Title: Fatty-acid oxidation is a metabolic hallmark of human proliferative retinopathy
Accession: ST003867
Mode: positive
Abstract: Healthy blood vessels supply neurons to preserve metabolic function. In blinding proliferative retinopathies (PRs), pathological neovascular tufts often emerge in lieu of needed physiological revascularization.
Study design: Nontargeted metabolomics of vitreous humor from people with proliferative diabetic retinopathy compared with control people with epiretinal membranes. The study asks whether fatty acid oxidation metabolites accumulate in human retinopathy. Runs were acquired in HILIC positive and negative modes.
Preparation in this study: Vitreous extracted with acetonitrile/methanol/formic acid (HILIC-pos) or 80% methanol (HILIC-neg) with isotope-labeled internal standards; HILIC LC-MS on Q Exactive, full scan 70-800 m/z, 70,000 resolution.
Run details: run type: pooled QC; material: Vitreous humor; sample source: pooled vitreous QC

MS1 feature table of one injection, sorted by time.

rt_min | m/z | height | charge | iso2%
8.83 | 145.050 | 1.1e6 | 1 | -
8.83 | 282.906 | 5.8e5 | - | -
8.83 | 185.024 | 5.3e5 | - | -
8.83 | 344.876 | 3.7e5 | - | -
8.83 | 385.903 | 3.0e5 | - | -
8.83 | 176.129 | 2.0e5 | - | -
8.83 | 273.918 | 1.5e5 | - | -
8.83 | 412.864 | 1.4e5 | - | -
8.83 | 339.069 | 9.8e4 | - | -
8.83 | 122.547 | 7.4e5 | - | -
8.83 | 85.029 | 6.9e5 | - | -
8.83 | 94.065 | 5.2e5 | - | -
8.83 | 242.079 | 5.0e5 | - | -
8.83 | 205.120 | 4.6e5 | 1 | -
8.83 | 167.032 | 3.9e5 | - | -
8.83 | 394.859 | 2.0e5 | - | -
8.83 | 362.887 | 1.7e5 | - | -
8.83 | 172.134 | 1.7e5 | - | -
8.83 | 323.932 | 1.6e5 | - | -
8.83 | 218.911 | 1.5e5 | - | -
8.83 | 250.178 | 1.3e5 | - | -
8.83 | 203.794 | 1.3e5 | - | -
8.83 | 202.714 | 1.1e5 | - | -
8.83 | 123.049 | 8.1e4 | - | -
8.84 | 226.105 | 9.1e5 | 1 | -
8.84 | 204.120 | 8.8e5 | 3 | -
8.84 | 273.955 | 5.7e5 | - | -
8.84 | 204.117 | 4.3e5 | - | -
8.84 | 160.134 | 2.8e5 | - | -
8.84 | 144.102 | 1.8e5 | - | -
8.84 | 157.084 | 1.1e5 | - | -
8.84 | 300.916 | 1.0e5 | - | -
8.85 | 70.013 | 2.4e5 | - | -
8.85 | 167.017 | 1.2e5 | - | -
8.85 | 133.976 | 1.0e5 | - | -
8.86 | 166.087 | 2.3e5 | - | -
8.86 | 126.983 | 1.2e5 | - | -
8.86 | 177.958 | 8.3e4 | - | -
8.87 | 168.010 | 1.5e5 | - | -
8.87 | 167.017 | 1.2e5 | - | -
